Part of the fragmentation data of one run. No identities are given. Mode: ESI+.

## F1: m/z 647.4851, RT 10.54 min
[647.4825; 999 | 559.5132; 199 | 440.2319; 174 | 335.2154; 172 | 207.1264; 167 | 531.4380; 163 | 645.4859; 160 | 393.2701; 145 | 627.3745; 136 | 195.0933; 127 | 594.4293; 127 | 385.3279; 124 | 185.0797; 122 | 200.0387; 122 | 404.9573; 122 | 443.3035; 122 | 589.4527; 122 | 211.2030; 120 | 323.2609; 120 | 416.3774; 120 | 425.3449; 120 | 399.3286; 118 | 206.9291; 115 | 233.0916; 115 | 259.1699; 115 | 626.4040; 115 | 131.0334; 113 | 255.8492; 113]

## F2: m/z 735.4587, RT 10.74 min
[735.4487; 999 | 221.1190; 338 | 374.9954; 310 | 501.3034; 310 | 312.8811; 301 | 733.4680; 301 | 204.1250; 297 | 234.9285; 297 | 383.2356; 297 | 326.1124; 292 | 536.3164; 287 | 197.1089; 283 | 606.4366; 283 | 226.9477; 278 | 507.2852; 278 | 148.9488; 274 | 304.1628; 274 | 586.2963; 274 | 636.4597; 265 | 593.4901; 260 | 181.1205; 255 | 304.0449; 251 | 484.3319; 251 | 372.9887; 246 | 441.4552; 246 | 662.4260; 246 | 282.1524; 242 | 325.2264; 242]

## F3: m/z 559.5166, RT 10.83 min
[559.5191; 999 | 515.3246; 241 | 192.8096; 159 | 457.2839; 153 | 469.3028; 136 | 147.0818; 132 | 140.0159; 120 | 250.1079; 118 | 392.9632; 117 | 460.3649; 117 | 183.0626; 115 | 471.3484; 111 | 557.3969; 111 | 414.4413; 109 | 136.1106; 107 | 557.4498; 107 | 149.1406; 103 | 311.0975; 103 | 349.0162; 103 | 508.4231; 103 | 233.0372; 101 | 213.0794; 99 | 274.1791; 99 | 293.1428; 97 | 163.0045; 95 | 230.9753; 95 | 252.1050; 94 | 385.2347; 94]

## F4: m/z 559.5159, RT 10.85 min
[559.5193; 999 | 213.0359; 115 | 255.1663; 112 | 348.9418; 112 | 254.8108; 108 | 134.9974; 100 | 116.0961; 98 | 84.0814; 96 | 184.1372; 96 | 246.1468; 93 | 268.8271; 93 | 371.1023; 93 | 110.1262; 91 | 183.0706; 91 | 475.4355; 91 | 298.0162; 88 | 436.3952; 88 | 203.1322; 86 | 328.0214; 86 | 110.0637; 85 | 132.0412; 85 | 337.3795; 85 | 350.8047; 83 | 304.1558; 81 | 457.2693; 81 | 557.4671; 81 | 115.0788; 79 | 292.1532; 79]

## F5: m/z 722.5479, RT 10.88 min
[722.5496; 999 | 270.9854; 219 | 612.3934; 191 | 200.1174; 184 | 218.0377; 163 | 518.4896; 163 | 395.1725; 154 | 631.4040; 149 | 117.0884; 138 | 397.0873; 135 | 497.3495; 135 | 99.0821; 133 | 589.3561; 133 | 115.0744; 131 | 367.2900; 131 | 157.1221; 128 | 222.9731; 126 | 369.2317; 126 | 493.4427; 126 | 640.4019; 126 | 253.1395; 124 | 316.2336; 124 | 593.0100; 124 | 283.1547; 121 | 392.9666; 119 | 403.2988; 119 | 606.3724; 119 | 263.1920; 117]

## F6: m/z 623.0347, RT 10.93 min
[623.0342; 999 | 313.1785; 901 | 540.0068; 431 | 558.0186; 388 | 553.3919; 340 | 393.9740; 331 | 554.3942; 237 | 475.9914; 217 | 269.9421; 209 | 274.9271; 202 | 351.9602; 202 | 477.9944; 178 | 352.0215; 173 | 621.4252; 173 | 333.9437; 171 | 327.1087; 166 | 456.0009; 158 | 269.9922; 135 | 248.1096; 131 | 414.0546; 131 | 455.0960; 127 | 352.9529; 124 | 267.9514; 122 | 183.9649; 120 | 416.3053; 120 | 200.0673; 116 | 314.1810; 116 | 249.9038; 115]

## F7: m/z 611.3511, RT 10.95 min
[609.3406; 999 | 313.1813; 395 | 553.3835; 280 | 608.4708; 145 | 554.4025; 139 | 187.9986; 113 | 573.5490; 113 | 259.1736; 110 | 246.1719; 108 | 309.2597; 108 | 549.4100; 107 | 312.1645; 104 | 312.3015; 104 | 592.4207; 96 | 609.4330; 94 | 357.0690; 92 | 508.3427; 91 | 609.5594; 89 | 536.0590; 86 | 301.2336; 84 | 355.0660; 84 | 341.1987; 83 | 341.2869; 83 | 429.3358; 83 | 555.3997; 83 | 382.3064; 81 | 497.2706; 81 | 535.3505; 81]

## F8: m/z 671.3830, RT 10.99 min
[671.3853; 999 | 117.0900; 130 | 610.3723; 97 | 268.1659; 88 | 281.8754; 79 | 502.9962; 76 | 326.8812; 74 | 158.9641; 70 | 298.2805; 69 | 599.4421; 69 | 614.8119; 69 | 133.0826; 66 | 636.5250; 63 | 331.1865; 62 | 367.1342; 60 | 669.5021; 60 | 87.0417; 59 | 388.1703; 59 | 336.7993; 58 | 607.4946; 58 | 208.8985; 57 | 311.1185; 56 | 411.2786; 55 | 507.2271; 55 | 184.8852; 54 | 240.9106; 54 | 507.4106; 54 | 669.3993; 54]

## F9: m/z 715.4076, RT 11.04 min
[669.4062; 999 | 670.4034; 599 | 310.2323; 166 | 671.4126; 166 | 311.2661; 149 | 576.3088; 149 | 648.5177; 149 | 74.8907; 146 | 472.3160; 144 | 206.0297; 140 | 534.4954; 140 | 198.1878; 138 | 226.9449; 133 | 651.0157; 129 | 134.0706; 124 | 661.3475; 124 | 603.6354; 120 | 647.4904; 120 | 669.5161; 120 | 497.2730; 115 | 577.4786; 115 | 593.1710; 115 | 131.0336; 113 | 133.0632; 113 | 255.2491; 113 | 375.9703; 113 | 410.3442; 111 | 538.5381; 109]

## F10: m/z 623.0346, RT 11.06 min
[623.0297; 999 | 540.0063; 858 | 477.9921; 530 | 558.0187; 349 | 455.9869; 253 | 619.3623; 209 | 475.9984; 193 | 415.9739; 181 | 620.3610; 181 | 393.9651; 175 | 413.9769; 165 | 457.9784; 156 | 395.0708; 140 | 286.1572; 135 | 333.9413; 131 | 224.9759; 130 | 497.2800; 128 | 275.1976; 126 | 331.9534; 123 | 183.9542; 116 | 456.9839; 116 | 564.8517; 116 | 247.9333; 111 | 208.8930; 108 | 289.9510; 108 | 245.2281; 106 | 416.9531; 106 | 411.9866; 105]

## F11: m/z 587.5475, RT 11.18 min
[587.5455; 999 | 158.9640; 166 | 185.1421; 119 | 177.1218; 117 | 116.9781; 115 | 538.4269; 115 | 345.3788; 114 | 585.4446; 114 | 313.2680; 110 | 475.9861; 110 | 242.8551; 108 | 204.0910; 105 | 138.1404; 103 | 120.9850; 101 | 132.9908; 100 | 463.4537; 98 | 551.9472; 98 | 184.8866; 96 | 475.3185; 94 | 365.0195; 93 | 585.5297; 93 | 453.3076; 91 | 134.9835; 89 | 568.2953; 87 | 585.0455; 86 | 103.0448; 84 | 283.2587; 84 | 336.0809; 84]

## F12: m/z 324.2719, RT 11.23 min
[324.2711; 999 | 112.0233; 168 | 99.0137; 145 | 308.0300; 138 | 126.0416; 123 | 222.8812; 120 | 114.0192; 100 | 186.2200; 100 | 118.9687; 97 | 224.1442; 97 | 279.2747; 95 | 188.8524; 92 | 215.9909; 90 | 100.0155; 83 | 227.1452; 72 | 291.7964; 72 | 210.1298; 65 | 253.0968; 65 | 159.0792; 63 | 260.0123; 63 | 278.0239; 62 | 261.0070; 60 | 183.0113; 55 | 234.9131; 55 | 238.1660; 50]

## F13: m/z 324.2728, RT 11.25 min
[324.2723; 999 | 112.0220; 286 | 100.0245; 127 | 98.0993; 120 | 216.9357; 110 | 264.2771; 96 | 190.9427; 94 | 260.0158; 94 | 201.0609; 89 | 261.0168; 87 | 168.0868; 86 | 86.0044; 82 | 113.0260; 82 | 171.0659; 82 | 185.8867; 80 | 259.9517; 77 | 99.0165; 74 | 126.0373; 73 | 215.9823; 72 | 240.1245; 72 | 99.9965; 64 | 158.9616; 64 | 213.0156; 63 | 290.0250; 62 | 199.0394; 60 | 128.0561; 59 | 308.0477; 59 | 322.1258; 57]

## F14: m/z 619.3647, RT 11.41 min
[540.0081; 999 | 619.3695; 966 | 558.0082; 545 | 393.9638; 503 | 455.9890; 479 | 477.9918; 429 | 476.0001; 413 | 541.0008; 351 | 373.9683; 330 | 541.0381; 330 | 496.0016; 322 | 413.9801; 314 | 374.8455; 297 | 125.9916; 285 | 135.0090; 264 | 398.3010; 260 | 265.7754; 256 | 554.4816; 239 | 82.9696; 235 | 167.0263; 235 | 268.9967; 235 | 318.7950; 235 | 559.0219; 235 | 99.9965; 231 | 269.0619; 231 | 272.9430; 231 | 139.9900; 223 | 186.9642; 223]

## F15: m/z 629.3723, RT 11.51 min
[629.3712; 999 | 317.2075; 63 | 313.2717; 40 | 497.2711; 37 | 373.1574; 31 | 107.0892; 31 | 552.3159; 28 | 233.9118; 28 | 438.4862; 26 | 123.0468; 26 | 294.2156; 26 | 175.1326; 25 | 234.1764; 25 | 574.5722; 25 | 612.5609; 25 | 427.1714; 25 | 454.2602; 25 | 626.8073; 25 | 80.9503; 24 | 121.1009; 24 | 242.2853; 24 | 211.0933; 23 | 310.9395; 23 | 312.2729; 23 | 429.3517; 23 | 626.4340; 23 | 441.2007; 22 | 503.2901; 22]

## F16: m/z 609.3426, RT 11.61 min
[609.3411; 999 | 495.2672; 298 | 147.1158; 251 | 607.3217; 225 | 552.3124; 212 | 496.2599; 192 | 453.3295; 160 | 455.2149; 149 | 178.1342; 145 | 239.1677; 136 | 277.2232; 136 | 295.0454; 136 | 589.3817; 136 | 397.2825; 134 | 472.1133; 134 | 379.2114; 132 | 342.1911; 130 | 200.8638; 128 | 257.9112; 128 | 139.1236; 125 | 303.0237; 125 | 440.1898; 125 | 87.0474; 121 | 551.3196; 119 | 177.1274; 117 | 135.0022; 115 | 308.3307; 115 | 155.0190; 112]

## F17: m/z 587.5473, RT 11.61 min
[587.5481; 999 | 305.2493; 171 | 260.1592; 157 | 543.2726; 153 | 584.8925; 150 | 99.0467; 148 | 82.9479; 144 | 214.0936; 144 | 584.5513; 141 | 459.3150; 137 | 256.2411; 135 | 384.1707; 132 | 90.9744; 130 | 199.1333; 130 | 558.2943; 130 | 158.9617; 128 | 379.0178; 125 | 130.1636; 123 | 162.9946; 119 | 281.2420; 119 | 296.3375; 119 | 354.9838; 119 | 584.6234; 119 | 558.0125; 116 | 585.5432; 116 | 218.9197; 112 | 426.4043; 112 | 147.0049; 110]

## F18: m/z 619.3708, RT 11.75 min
[619.3723; 999 | 540.0094; 872 | 219.1745; 866 | 558.0111; 675 | 477.9865; 659 | 311.9463; 627 | 351.1267; 553 | 260.1950; 425 | 455.9879; 420 | 362.9902; 409 | 318.0887; 377 | 396.0107; 351 | 125.9925; 345 | 341.0110; 345 | 558.4856; 345 | 570.2998; 340 | 315.1847; 335 | 413.9917; 324 | 475.9893; 324 | 616.5906; 324 | 617.5054; 324 | 271.9255; 313 | 584.4634; 313 | 616.5173; 313 | 335.0888; 308 | 458.9580; 308 | 596.2870; 308 | 145.0109; 303]

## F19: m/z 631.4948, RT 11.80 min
[631.4894; 999 | 474.3153; 793 | 530.3748; 677 | 531.3754; 466 | 319.2278; 279 | 418.2410; 276 | 475.3177; 252 | 313.2675; 228 | 587.4370; 226 | 95.0946; 190 | 628.5270; 173 | 144.0744; 168 | 321.2421; 159 | 586.4214; 159 | 77.0374; 156 | 585.8595; 156 | 293.2352; 154 | 347.2550; 151 | 586.4478; 151 | 85.0999; 149 | 335.2621; 149 | 576.4948; 149 | 629.7037; 146 | 169.0934; 142 | 495.1546; 137 | 547.5950; 137 | 561.0504; 135 | 294.1414; 132]

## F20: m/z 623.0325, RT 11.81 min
[623.0303; 999 | 540.0067; 807 | 477.9900; 421 | 558.0187; 293 | 393.9716; 285 | 415.9815; 251 | 266.9275; 236 | 331.9495; 229 | 455.9920; 229 | 619.3640; 202 | 475.9940; 199 | 457.9931; 192 | 416.9816; 182 | 176.1367; 175 | 413.9753; 175 | 264.2613; 167 | 185.1532; 165 | 269.2547; 165 | 478.0667; 165 | 118.0601; 160 | 316.9526; 160 | 260.1669; 157 | 362.6845; 150 | 277.1831; 148 | 411.1383; 148 | 494.0229; 148 | 256.2310; 143 | 619.9795; 143]

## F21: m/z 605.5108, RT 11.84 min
[605.5109; 999 | 323.2556; 507 | 530.3779; 228 | 474.3198; 200 | 475.3151; 126 | 603.4098; 92 | 324.2548; 81 | 586.4391; 77 | 418.2477; 69 | 324.3002; 66 | 574.9343; 66 | 219.1369; 64 | 321.2467; 64 | 177.1274; 62 | 178.1364; 58 | 87.0406; 55 | 183.1419; 53 | 474.3695; 53 | 435.2536; 51 | 537.6058; 51 | 180.1371; 50 | 342.2124; 50 | 411.7500; 50 | 419.2787; 50 | 425.9437; 48 | 533.3921; 48 | 163.0754; 47 | 264.1654; 47]

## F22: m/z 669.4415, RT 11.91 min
[669.4396; 999 | 667.5538; 204 | 474.3141; 179 | 663.3275; 160 | 497.2087; 158 | 530.3699; 150 | 180.1828; 148 | 178.9016; 145 | 537.2749; 143 | 327.1510; 139 | 87.0548; 137 | 379.3776; 133 | 475.3103; 133 | 319.2106; 129 | 252.1210; 126 | 633.5078; 124 | 123.0801; 118 | 217.9765; 118 | 317.2142; 118 | 479.2623; 118 | 547.4736; 118 | 667.4070; 118 | 608.4285; 116 | 337.0549; 114 | 644.6206; 114 | 291.1486; 112 | 122.1029; 105 | 158.9667; 105]

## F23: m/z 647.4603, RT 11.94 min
[535.3337; 999 | 591.4012; 617 | 576.4858; 394 | 609.4265; 316 | 536.3392; 245 | 592.3931; 201 | 608.4197; 199 | 197.0869; 145 | 479.2733; 141 | 549.3872; 133 | 597.3763; 129 | 644.4091; 129 | 645.5077; 125 | 365.9778; 123 | 366.2212; 123 | 295.1513; 121 | 593.3941; 117 | 503.6971; 109 | 115.0811; 107 | 269.0394; 107 | 308.3238; 107 | 342.2426; 107 | 644.4922; 107 | 318.9978; 105 | 533.1685; 105 | 564.4548; 105 | 609.5010; 105 | 120.9874; 102]

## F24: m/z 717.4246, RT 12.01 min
[497.2776; 999 | 717.4222; 215 | 498.2812; 177 | 193.1609; 124 | 261.1826; 122 | 256.9061; 119 | 369.0829; 119 | 117.0913; 115 | 167.1572; 115 | 476.2956; 112 | 359.1827; 100 | 90.9780; 98 | 309.2593; 98 | 482.3389; 98 | 519.3367; 98 | 579.4229; 98 | 647.4642; 98 | 651.4866; 98 | 416.2965; 96 | 499.2801; 95 | 205.1116; 93 | 419.0672; 93 | 421.2411; 93 | 296.0188; 91 | 576.5037; 91 | 260.9171; 89 | 295.1473; 89 | 657.5385; 89]

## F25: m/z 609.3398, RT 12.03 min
[609.3397; 999 | 207.9167; 98 | 606.4210; 96 | 324.2909; 93 | 167.0620; 89 | 209.0820; 89 | 509.3953; 89 | 222.1249; 86 | 338.9362; 84 | 380.4112; 84 | 356.0772; 80 | 360.7324; 79 | 395.2039; 79 | 306.9909; 77 | 353.1910; 77 | 353.1126; 71 | 297.2476; 70 | 319.3022; 70 | 329.1740; 70 | 329.2353; 68 | 413.3567; 68 | 417.2132; 68 | 456.4103; 68 | 607.5214; 68 | 355.2824; 67 | 603.5803; 67 | 607.3359; 67 | 175.1351; 66]

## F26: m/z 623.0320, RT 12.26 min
[540.0016; 999 | 623.0321; 679 | 455.9904; 320 | 413.9769; 304 | 558.0109; 227 | 475.9917; 215 | 393.9741; 214 | 620.3631; 187 | 477.9884; 162 | 541.0128; 157 | 269.9363; 153 | 135.0013; 142 | 619.3652; 136 | 232.9279; 129 | 353.7980; 126 | 478.9716; 126 | 274.9281; 120 | 457.9824; 118 | 621.3768; 114 | 445.8977; 111 | 331.9420; 109 | 176.0863; 106 | 372.1829; 105 | 357.3617; 99 | 292.9215; 97 | 182.9711; 96 | 105.9833; 94 | 205.0462; 94]

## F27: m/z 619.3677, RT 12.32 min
[619.3675; 999 | 540.0109; 923 | 331.9550; 687 | 135.0023; 352 | 413.9711; 335 | 125.9884; 325 | 477.9854; 322 | 558.0162; 302 | 415.9706; 289 | 256.9004; 256 | 558.1208; 246 | 351.9121; 239 | 185.9467; 236 | 329.9576; 236 | 139.0698; 232 | 252.2728; 232 | 290.0138; 219 | 396.9500; 216 | 520.0042; 209 | 164.1464; 206 | 308.9386; 206 | 285.9522; 202 | 186.9564; 199 | 280.2596; 199 | 454.0242; 199 | 185.1591; 196 | 289.9346; 196 | 415.2599; 196]

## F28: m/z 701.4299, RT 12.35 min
[701.4269; 999 | 645.3624; 188 | 699.4979; 137 | 699.5919; 126 | 617.4167; 123 | 205.0661; 103 | 87.0405; 99 | 317.2031; 99 | 117.0899; 97 | 235.1600; 97 | 698.9283; 96 | 405.2215; 92 | 477.0360; 92 | 374.8374; 91 | 630.4156; 91 | 663.5773; 91 | 287.1729; 89 | 134.9967; 88 | 503.7942; 88 | 631.3394; 88 | 644.3622; 88 | 645.4404; 88 | 226.9648; 86 | 288.0461; 85 | 511.3988; 85 | 336.9851; 83 | 191.1101; 82 | 216.9250; 82]

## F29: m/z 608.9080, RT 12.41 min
[407.3171; 999 | 185.1285; 875 | 329.0481; 831 | 476.2939; 809 | 203.1265; 797 | 473.3614; 775 | 133.0940; 741 | 266.2745; 730 | 267.0016; 730 | 492.2560; 719 | 172.9690; 708 | 327.2081; 708 | 371.1098; 708 | 372.8964; 708 | 347.0172; 696 | 265.1598; 685 | 270.9776; 674 | 442.3284; 674 | 450.9827; 674 | 146.0949; 651 | 446.9770; 651 | 279.0887; 629 | 341.1873; 629 | 129.1064; 618 | 264.1735; 618 | 295.2531; 618 | 161.9655; 606 | 319.2173; 606]

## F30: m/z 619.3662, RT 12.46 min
[540.0048; 999 | 619.3584; 780 | 477.9850; 419 | 226.9508; 318 | 415.9769; 266 | 134.9982; 233 | 539.5950; 222 | 479.0272; 219 | 558.0109; 214 | 243.9450; 197 | 248.9883; 197 | 477.0063; 194 | 181.0939; 189 | 520.4478; 183 | 413.2687; 172 | 106.9536; 170 | 513.3388; 170 | 235.9474; 167 | 252.1241; 167 | 351.9601; 167 | 167.0213; 164 | 284.8168; 164 | 391.1017; 161 | 132.9864; 156 | 270.9761; 156 | 379.3079; 156 | 562.9724; 156 | 165.0898; 153]

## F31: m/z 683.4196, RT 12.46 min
[683.4191; 999 | 310.3548; 948 | 299.1912; 935 | 680.4087; 845 | 229.1482; 833 | 546.9573; 807 | 510.8467; 794 | 205.1062; 756 | 495.2698; 756 | 247.0679; 730 | 158.9641; 717 | 242.2868; 717 | 271.1660; 692 | 559.5064; 692 | 175.9572; 679 | 268.3093; 679 | 430.3125; 666 | 293.0477; 653 | 347.2213; 653 | 355.0398; 653 | 397.2870; 653 | 400.8243; 653 | 392.8758; 640 | 406.8403; 640 | 431.8396; 628 | 496.2693; 628 | 175.1276; 615 | 270.9825; 615]

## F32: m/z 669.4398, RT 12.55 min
[669.4399; 999 | 417.2450; 111 | 132.9852; 75 | 667.5052; 68 | 313.1375; 67 | 87.0478; 65 | 325.9398; 60 | 604.4209; 59 | 665.4781; 58 | 88.0460; 57 | 198.8596; 57 | 281.2146; 57 | 377.2697; 56 | 270.9756; 54 | 436.9930; 54 | 593.9302; 52 | 594.3857; 52 | 239.8808; 51 | 278.9756; 51 | 355.1592; 51 | 549.4883; 51 | 587.5430; 49 | 130.0635; 47 | 264.2573; 47 | 599.8796; 47 | 174.0792; 46 | 205.1115; 46 | 667.6131; 46]

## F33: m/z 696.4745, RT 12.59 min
[560.5011; 999 | 561.5014; 368 | 562.5039; 112 | 87.0440; 102 | 429.2774; 58 | 562.2256; 51 | 200.0528; 51 | 226.9564; 48 | 296.1212; 45 | 269.3062; 44 | 205.0802; 42 | 559.2440; 42 | 541.9932; 41 | 694.6368; 41 | 197.1255; 41 | 283.2651; 39 | 176.1363; 39 | 339.2512; 39 | 519.0021; 39 | 648.4102; 38 | 299.0085; 36 | 157.0897; 36 | 298.9604; 34 | 304.2631; 34 | 373.7989; 34 | 489.5955; 34 | 137.0560; 34 | 355.1853; 34]

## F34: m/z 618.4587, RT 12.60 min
[560.4993; 999 | 540.0139; 680 | 561.5059; 419 | 562.5099; 419 | 228.0658; 348 | 375.2916; 348 | 478.0078; 290 | 247.9244; 274 | 475.9879; 274 | 246.9269; 270 | 353.9601; 261 | 139.0788; 257 | 209.9626; 253 | 163.1490; 249 | 415.9768; 249 | 311.0025; 245 | 555.3378; 240 | 226.9534; 236 | 381.2959; 232 | 250.9320; 228 | 455.9898; 228 | 283.1648; 224 | 437.2133; 224 | 301.2159; 216 | 283.0210; 211 | 560.5592; 211 | 574.3672; 211 | 115.0723; 203]

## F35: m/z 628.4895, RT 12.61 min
[560.5015; 999 | 561.5045; 472 | 562.5104; 115 | 560.5641; 58 | 563.5242; 45 | 585.5042; 31 | 87.0473; 30 | 169.1577; 27 | 120.1622; 26 | 458.2093; 25 | 82.1045; 24 | 453.7523; 23 | 489.3057; 23 | 560.6125; 23 | 264.2667; 22 | 252.8694; 22 | 283.2788; 22 | 618.7070; 22 | 626.9322; 22 | 562.3370; 21 | 565.4416; 21 | 90.9762; 21 | 205.8726; 21 | 533.3284; 21 | 558.5519; 21 | 559.8408; 20 | 560.1605; 20]

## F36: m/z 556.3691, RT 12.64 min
[87.0437; 999 | 227.1278; 999 | 433.3864; 868 | 554.4122; 815 | 299.0849; 802 | 186.8966; 789 | 526.2966; 776 | 240.2296; 749 | 553.8506; 710 | 554.2671; 697 | 284.2676; 683 | 328.1840; 670 | 432.2946; 644 | 219.0934; 631 | 283.1789; 631 | 318.2953; 592 | 502.3864; 592 | 185.0126; 579 | 554.4730; 579 | 234.1526; 565 | 431.3899; 565 | 242.2890; 552 | 269.2514; 552 | 466.3219; 552 | 456.3567; 539 | 554.5245; 539 | 542.4808; 526 | 357.1520; 513]

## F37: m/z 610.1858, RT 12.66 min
[355.0756; 999 | 239.0966; 733 | 285.0071; 688 | 283.2745; 477 | 299.0607; 432 | 606.8345; 360 | 344.9807; 355 | 415.0655; 351 | 273.9230; 346 | 357.0698; 338 | 168.0816; 328 | 419.0009; 328 | 87.0419; 288 | 122.9876; 288 | 169.0882; 283 | 223.0658; 283 | 145.9872; 279 | 222.9768; 275 | 244.9418; 275 | 360.7451; 275 | 608.5314; 275 | 240.0972; 265 | 341.2543; 265 | 356.0742; 265 | 358.1747; 265 | 300.0730; 261 | 281.0475; 252 | 374.0883; 252]

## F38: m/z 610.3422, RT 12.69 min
[355.0706; 999 | 610.3394; 895 | 357.0670; 785 | 157.1222; 700 | 487.3068; 571 | 451.4853; 467 | 310.9291; 454 | 341.8928; 441 | 283.2754; 422 | 299.3181; 396 | 399.7700; 396 | 356.0676; 389 | 136.0062; 383 | 87.0462; 370 | 607.6904; 370 | 167.0545; 363 | 537.4263; 363 | 203.1326; 357 | 261.1641; 357 | 285.0194; 357 | 573.5151; 357 | 374.0797; 350 | 431.8763; 350 | 145.0804; 344 | 169.0516; 344 | 282.0527; 344 | 415.0353; 344 | 270.9791; 337]

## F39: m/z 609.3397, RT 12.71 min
[609.3380; 999 | 87.0453; 260 | 355.0707; 219 | 607.3961; 184 | 135.0065; 159 | 477.2964; 159 | 303.0680; 150 | 401.9919; 150 | 606.3726; 150 | 219.1193; 141 | 285.9985; 141 | 339.2989; 139 | 309.0285; 135 | 356.0702; 135 | 357.0594; 135 | 441.2127; 133 | 89.0655; 131 | 120.0836; 129 | 149.0538; 129 | 296.9737; 124 | 541.4196; 124 | 299.0616; 122 | 590.3991; 122 | 553.4003; 120 | 413.2641; 118 | 561.2922; 118 | 120.9871; 114 | 277.0963; 111]

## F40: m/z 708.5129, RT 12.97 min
[607.3896; 999 | 551.3284; 811 | 663.4528; 741 | 664.4544; 385 | 608.3922; 334 | 495.2705; 307 | 496.2717; 296 | 665.4623; 290 | 56.9646; 178 | 440.2033; 148 | 609.3981; 148 | 553.3299; 144 | 555.7931; 133 | 391.0465; 131 | 495.3574; 127 | 706.4666; 121 | 126.1021; 119 | 218.2054; 119 | 552.3334; 119 | 495.1583; 116 | 157.1447; 114 | 517.0294; 108 | 103.0792; 106 | 606.0062; 106 | 243.0226; 104 | 348.2072; 104 | 641.4748; 104 | 647.5660; 104]

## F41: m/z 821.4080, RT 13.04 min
[685.4366; 999 | 686.4370; 912 | 687.4410; 184 | 663.4520; 148 | 686.5529; 148 | 784.3948; 90 | 200.1203; 89 | 158.0889; 87 | 162.0768; 86 | 685.9869; 86 | 131.0288; 83 | 159.0942; 75 | 599.0960; 69 | 689.6310; 69 | 640.2510; 68 | 256.9633; 65 | 686.3410; 65 | 817.3930; 65 | 727.4686; 63 | 157.1495; 62 | 179.1275; 62 | 687.5654; 62 | 158.1904; 60 | 520.9368; 60 | 555.9048; 59 | 685.5292; 59 | 226.9415; 57 | 688.4366; 54]

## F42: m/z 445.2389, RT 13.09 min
[445.2425; 999 | 443.3111; 250 | 399.2391; 166 | 400.2332; 155 | 119.0881; 131 | 353.2849; 125 | 283.1951; 118 | 341.2095; 110 | 421.1453; 108 | 442.3536; 108 | 431.4015; 101 | 174.0164; 99 | 425.2838; 88 | 139.0719; 86 | 435.7269; 82 | 340.9929; 73 | 329.1096; 67 | 140.0488; 65 | 332.9687; 58]

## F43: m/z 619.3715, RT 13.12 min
[540.0052; 999 | 619.3647; 670 | 558.0073; 396 | 573.3709; 332 | 455.9916; 329 | 475.9844; 323 | 415.9720; 320 | 353.9655; 271 | 477.9889; 256 | 393.9767; 221 | 375.9779; 201 | 515.9995; 201 | 234.9256; 195 | 288.9277; 192 | 206.9666; 184 | 245.9443; 181 | 343.3207; 178 | 589.7095; 178 | 552.7418; 175 | 603.3130; 172 | 179.1197; 169 | 561.1344; 169 | 208.9675; 163 | 406.2030; 163 | 107.9675; 157 | 603.0201; 157 | 352.9714; 154 | 372.9544; 151]

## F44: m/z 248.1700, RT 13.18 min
[124.0875; 999 | 107.0629; 268 | 148.0878; 246 | 125.0885; 181 | 146.0605; 136 | 123.0800; 86 | 147.0649; 82 | 184.0914; 79 | 83.0634; 78 | 206.1408; 76 | 115.9356; 74 | 111.1005; 70 | 189.1258; 67 | 126.0898; 66 | 165.1127; 66 | 174.0794; 66 | 150.1181; 63 | 175.0512; 62 | 108.0624; 61 | 149.0896; 61 | 150.0645; 56 | 74.9319; 54 | 206.1123; 54 | 142.8717; 53 | 191.0883; 52 | 203.0897; 51 | 53.9800; 48 | 132.1166; 45]

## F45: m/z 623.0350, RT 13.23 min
[623.0337; 999 | 540.0085; 956 | 477.9881; 429 | 455.9929; 371 | 415.9723; 260 | 558.0178; 249 | 226.9503; 216 | 393.9690; 211 | 416.9548; 207 | 243.9375; 202 | 541.0123; 186 | 413.9796; 180 | 129.8552; 177 | 469.7056; 175 | 202.0961; 166 | 216.9341; 162 | 226.0861; 162 | 351.9673; 157 | 196.8606; 150 | 289.9963; 150 | 177.1139; 148 | 414.9616; 148 | 157.0949; 146 | 208.9645; 146 | 224.9785; 146 | 268.9999; 141 | 331.9756; 141 | 373.9627; 141]

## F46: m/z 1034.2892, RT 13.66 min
[413.2686; 999 | 622.0234; 350 | 414.2714; 232 | 944.9914; 232 | 943.9808; 199 | 391.9270; 192 | 398.1378; 144 | 820.8179; 142 | 891.1697; 142 | 907.6833; 135 | 526.0170; 131 | 294.9457; 127 | 644.0492; 120 | 893.3549; 120 | 914.9067; 120 | 537.7762; 116 | 701.9163; 116 | 857.7239; 116 | 883.7970; 116 | 323.9618; 114 | 372.9346; 114 | 954.8691; 111 | 390.9634; 109 | 690.6180; 109 | 884.7901; 107 | 919.4415; 107 | 750.0446; 103 | 922.1197; 98]

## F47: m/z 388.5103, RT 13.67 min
[149.0232; 999 | 331.2148; 221 | 303.1865; 119 | 376.8760; 117 | 130.9993; 111 | 327.1577; 110 | 116.9608; 99 | 313.2099; 94 | 112.9900; 87 | 241.8121; 85 | 301.1711; 85 | 360.2442; 85 | 346.8875; 83 | 121.0287; 82 | 313.1861; 82 | 347.2244; 82 | 224.9485; 80 | 202.1078; 79 | 311.1814; 79 | 115.9656; 76 | 199.0027; 76 | 170.9696; 75 | 336.2264; 75 | 301.9651; 73 | 150.0273; 72 | 332.0550; 71 | 323.2217; 70 | 255.0899; 69]

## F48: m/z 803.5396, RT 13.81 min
[413.2668; 999 | 414.2775; 672 | 307.9497; 169 | 413.3225; 156 | 181.0882; 147 | 576.7375; 145 | 699.4014; 138 | 555.8300; 136 | 520.8200; 125 | 136.0734; 123 | 301.1401; 119 | 524.8188; 119 | 431.2609; 116 | 757.9158; 116 | 772.4764; 112 | 183.0987; 110 | 592.5312; 108 | 184.9554; 105 | 575.1013; 105 | 685.9507; 105 | 295.2941; 103 | 424.8532; 103 | 435.3698; 103 | 623.0256; 101 | 765.2778; 101 | 468.3835; 99 | 594.5943; 99 | 704.5259; 99]

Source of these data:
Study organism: Homo sapiens
Acquired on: maXis
Preparation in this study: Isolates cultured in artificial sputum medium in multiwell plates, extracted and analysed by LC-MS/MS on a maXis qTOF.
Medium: artificial sputum medium
Material: culture
Project: CF Strains ASM Media
Tags: Cystic Fibrosis, isolates, pathogen
